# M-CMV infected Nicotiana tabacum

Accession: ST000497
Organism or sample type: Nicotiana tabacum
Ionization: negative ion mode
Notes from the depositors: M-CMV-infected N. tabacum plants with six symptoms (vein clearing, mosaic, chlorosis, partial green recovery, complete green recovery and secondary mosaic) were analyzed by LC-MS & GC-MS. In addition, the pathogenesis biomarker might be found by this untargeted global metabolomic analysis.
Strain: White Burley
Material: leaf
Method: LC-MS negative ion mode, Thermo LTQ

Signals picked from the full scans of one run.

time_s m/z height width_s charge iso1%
45 572.4 1.5e3 2 - -
45 661.9 1.3e3 4 - -
45 561.9 1.2e3 4 - -
45 790.4 9.0e2 2 - -
45 334.9 6.1e3 3 - -
45 461.1 5.2e3 3 - -
45 478.1 5.1e3 3 - -
45 831.1 4.4e3 2 1 59
45 669.0 3.9e3 2 - -
45 707.0 3.4e3 1 - -
45 462.1 2.9e3 3 - -
45 536.2 2.7e3 5 - -
45 494.8 2.4e3 4 - -
45 869.4 2.4e3 2 - -
45 248.3 2.3e3 5 - -
45 516.0 1.9e3 4 - -
45 376.0 1.7e3 4 - -
45 573.2 1.6e3 5 - -
45 483.1 1.4e3 3 - -
45 593.2 1.4e3 4 - -
45 636.2 1.3e3 2 - -
45 633.2 1.1e3 4 - -
45 641.2 1.1e3 2 - -
45 845.0 9.8e2 3 - -
45 700.1 9.8e2 2 - -
45 429.6 7.0e2 3 - -
46 492.9 5.5e3 4 - -
46 391.0 4.7e3 4 - -
46 316.0 4.1e3 2 - -
46 353.0 3.9e3 5 - -
46 691.2 2.5e3 2 - -
46 537.9 2.0e3 3 - -
46 602.2 1.8e3 2 1 50
46 507.2 1.1e3 2 - -
46 928.4 9.2e2 4 - -
46 676.0 9.0e2 3 - -
46 159.1 5.1e3 7 - -
46 374.9 3.6e3 3 - -
46 293.0 2.5e3 5 - -
46 240.0 2.2e3 4 - -
